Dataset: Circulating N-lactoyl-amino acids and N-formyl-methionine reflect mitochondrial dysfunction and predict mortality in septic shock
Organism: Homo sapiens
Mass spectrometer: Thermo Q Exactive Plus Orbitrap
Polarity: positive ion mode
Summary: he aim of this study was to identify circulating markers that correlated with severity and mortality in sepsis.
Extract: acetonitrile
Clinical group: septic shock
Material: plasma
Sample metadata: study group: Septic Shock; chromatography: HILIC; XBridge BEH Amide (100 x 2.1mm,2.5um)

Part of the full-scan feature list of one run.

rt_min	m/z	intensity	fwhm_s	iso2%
1.40	74.060	1.1e6	5	-
1.40	97.076	7.9e5	5	-
1.40	125.071	3.1e5	5	-
1.40	115.075	2.8e5	6	-
1.40	97.040	2.7e5	5	-
1.40	185.154	1.5e5	5	-
1.42	116.107	1.1e6	5	-
1.42	86.096	4.5e5	5	-
1.44	326.085	7.6e5	5	-
1.44	299.258	7.5e5	6	-
1.44	266.121	7.0e5	3	-
1.44	900.800	6.9e5	3	-
1.44	872.770	6.3e5	5	-
1.44	372.180	6.2e5	3	-
1.44	314.269	4.3e5	6	-
1.44	142.123	3.6e5	7	-
1.44	130.086	2.4e5	5	-
1.44	271.227	2.3e5	5	-
1.44	561.488	2.0e5	5	-
1.44	205.086	1.7e5	5	-
1.44	169.122	1.3e5	6	-
1.44	283.263	1.2e5	5	-
1.44	211.169	1.1e5	6	-
1.46	581.239	9.2e5	3	-
1.46	295.227	8.7e5	5	-
1.46	172.133	8.5e5	5	-
1.46	189.091	7.8e5	5	-
1.46	277.216	7.3e5	5	-
1.46	185.115	5.9e5	3	-
1.46	577.482	5.2e5	5	-
1.46	575.467	5.1e5	5	-
1.46	595.492	4.1e5	5	-
1.46	227.164	3.8e5	8	-
1.46	131.107	3.7e5	6	-
1.46	155.107	2.9e5	7	-
1.46	128.107	1.9e5	8	-
1.46	191.164	1.8e5	5	-
1.48	86.949	1.1e6	6	-
1.48	149.117	1.1e6	6	-
1.48	363.216	9.7e5	5	-
1.48	80.049	9.1e5	45	-
1.48	822.634	9.1e5	7	30
1.48	92.731	9.1e5	3	-
1.48	790.574	8.2e5	5	-
1.48	820.583	7.1e5	6	-
1.48	89.952	6.5e5	5	-
1.48	830.568	6.2e5	5	-
1.48	87.509	4.7e5	6	-
1.48	92.843	4.2e5	3	-
1.48	325.248	4.1e5	6	-
1.48	370.243	3.8e5	5	-
1.48	374.196	3.7e5	5	-
1.48	848.652	3.5e5	5	-
1.48	776.559	3.5e5	5	-
1.48	88.288	3.5e5	3	-
1.48	326.217	3.1e5	5	-
1.48	89.727	2.7e5	6	-
1.48	822.598	2.7e5	6	-
1.48	262.038	2.6e5	6	-
1.48	876.681	2.6e5	10	-
1.50	748.527	3.5e5	8	-
1.50	86.726	2.6e5	7	-
1.50	778.537	2.5e5	12	-
1.52	742.574	1.2e6	9	-
1.52	754.538	8.6e5	7	-
1.52	513.020	8.1e5	5	-
1.52	125.000	7.6e5	13	-
1.52	257.012	6.6e5	6	-
1.52	511.023	5.8e5	5	-
1.52	259.009	4.1e5	7	-
1.52	515.017	3.8e5	6	-
1.52	90.289	3.6e5	9	-
1.52	750.543	3.6e5	8	-
1.52	294.116	2.8e5	7	-
1.52	778.574	2.4e5	9	-
1.52	790.540	1.7e5	9	-
1.54	84.060	6.6e5	7	-
1.54	766.536	6.1e5	8	-
1.54	86.096	4.2e5	5	-
1.54	794.567	3.5e5	9	-
1.54	394.222	3.2e5	7	-
1.54	87.621	2.1e5	9	-
1.54	85.841	1.6e5	9	-
1.56	740.522	1.1e6	7	-
1.56	742.537	9.0e5	8	-
1.56	770.567	9.0e5	10	-
1.56	792.552	8.4e5	9	-
1.56	181.026	7.5e5	6	-
1.56	771.608	6.8e5	10	-
1.56	798.597	5.9e5	9	-
1.56	189.639	5.9e5	8	-
1.56	98.984	5.5e5	7	-
1.56	135.101	5.4e5	8	-
1.56	189.890	2.4e5	8	-
1.56	757.858	1.8e5	7	-
1.56	81.169	1.4e5	7	-
1.58	137.071	9.2e5	9	-
1.58	84.731	7.9e5	7	-
1.58	87.622	6.1e5	7	-
1.58	81.393	6.1e5	7	-
